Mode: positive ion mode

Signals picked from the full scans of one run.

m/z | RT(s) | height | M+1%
114.970 | 169 | 1.2e1 | -
111.023 | 169 | 3.2e1 | -
145.937 | 169 | 2.1e1 | -
117.939 | 169 | 1.2e1 | -
159.030 | 172 | 3.1e1 | -
132.102 | 172 | 2.3e1 | -
111.988 | 172 | 1.4e1 | -
115.967 | 172 | 1.3e1 | -
112.018 | 172 | 1.2e1 | -
350.067 | 176 | 4.8e1 | -
229.153 | 176 | 2.7e1 | -
117.942 | 176 | 1.1e1 | -
135.102 | 177 | 2.8e1 | -
328.203 | 177 | 2.7e1 | -
145.934 | 177 | 1.4e1 | -
342.213 | 177 | 3.0e1 | -
168.070 | 177 | 1.8e1 | -
466.089 | 178 | 2.0e1 | -
359.230 | 178 | 1.4e1 | -
332.227 | 179 | 1.9e1 | -
171.993 | 179 | 1.1e1 | -
235.059 | 180 | 1.3e1 | -
159.969 | 180 | 1.2e1 | -
158.001 | 181 | 1.2e1 | -
261.132 | 182 | 3.7e1 | -
114.971 | 182 | 2.0e1 | -
146.062 | 183 | 1.3e1 | -
363.156 | 183 | 1.1e1 | -
141.964 | 183 | 4.1e1 | -
158.008 | 183 | 1.2e1 | -
217.071 | 184 | 3.7e1 | -
156.972 | 184 | 1.1e1 | -
302.207 | 184 | 1.5e1 | -
182.971 | 184 | 1.2e1 | -
100.510 | 186 | 1.2e1 | -
154.989 | 187 | 1.1e1 | -
757.174 | 187 | 3.4e1 | -
125.059 | 187 | 1.3e1 | -
229.157 | 189 | 4.8e1 | -
186.961 | 190 | 3.1e1 | -
886.220 | 190 | 1.1e1 | -
117.939 | 190 | 1.4e1 | -
158.003 | 192 | 1.2e1 | -
166.086 | 192 | 1.1e1 | -
209.098 | 193 | 1.8e1 | -
192.065 | 194 | 1.8e1 | -
353.091 | 194 | 3.7e1 | -
165.057 | 195 | 1.3e1 | -
267.134 | 195 | 2.9e1 | -
139.032 | 196 | 1.2e1 | -
599.153 | 196 | 1.1e1 | -
169.977 | 197 | 1.5e1 | -
186.956 | 197 | 2.8e1 | -
727.198 | 197 | 2.4e1 | -
360.216 | 197 | 1.2e1 | -
111.984 | 198 | 1.8e1 | -
156.969 | 198 | 1.1e1 | -
259.113 | 199 | 1.3e1 | -
117.938 | 199 | 1.2e1 | -
420.147 | 199 | 1.1e1 | -
128.955 | 199 | 4.9e1 | -
186.962 | 200 | 3.1e1 | -
222.119 | 202 | 1.2e1 | -
581.144 | 203 | 2.3e1 | -
128.953 | 203 | 4.9e1 | -
190.052 | 203 | 1.5e1 | -
159.965 | 203 | 1.3e1 | -
501.069 | 203 | 1.2e1 | -
599.162 | 204 | 3.6e1 | -
114.092 | 204 | 1.7e1 | -
333.157 | 204 | 1.2e1 | -
112.016 | 205 | 1.2e1 | -
236.092 | 205 | 1.2e1 | -
186.957 | 206 | 3.7e1 | -
115.965 | 207 | 2.0e1 | -
339.105 | 207 | 1.8e1 | -
787.230 | 209 | 3.3e1 | -
727.216 | 209 | 2.5e1 | -
111.984 | 209 | 1.7e1 | -
377.174 | 209 | 1.6e1 | -
727.196 | 210 | 2.5e1 | -
110.019 | 211 | 1.1e1 | -
145.934 | 212 | 1.4e1 | -
141.961 | 213 | 4.6e1 | -
259.107 | 213 | 1.6e1 | -
457.117 | 214 | 3.2e1 | -
233.986 | 214 | 1.9e1 | -
158.003 | 214 | 1.7e1 | -
342.178 | 214 | 1.5e1 | -
334.037 | 215 | 4.7e1 | -
327.201 | 216 | 2.2e1 | -
436.175 | 217 | 4.9e1 | -
349.188 | 217 | 2.7e1 | -
147.046 | 217 | 1.4e1 | -
607.605 | 218 | 5.3e1 | 94
634.059 | 218 | 3.8e1 | -
130.160 | 218 | 3.5e1 | -
597.141 | 218 | 1.9e1 | -
145.934 | 220 | 1.5e1 | -
469.035 | 220 | 1.2e1 | -
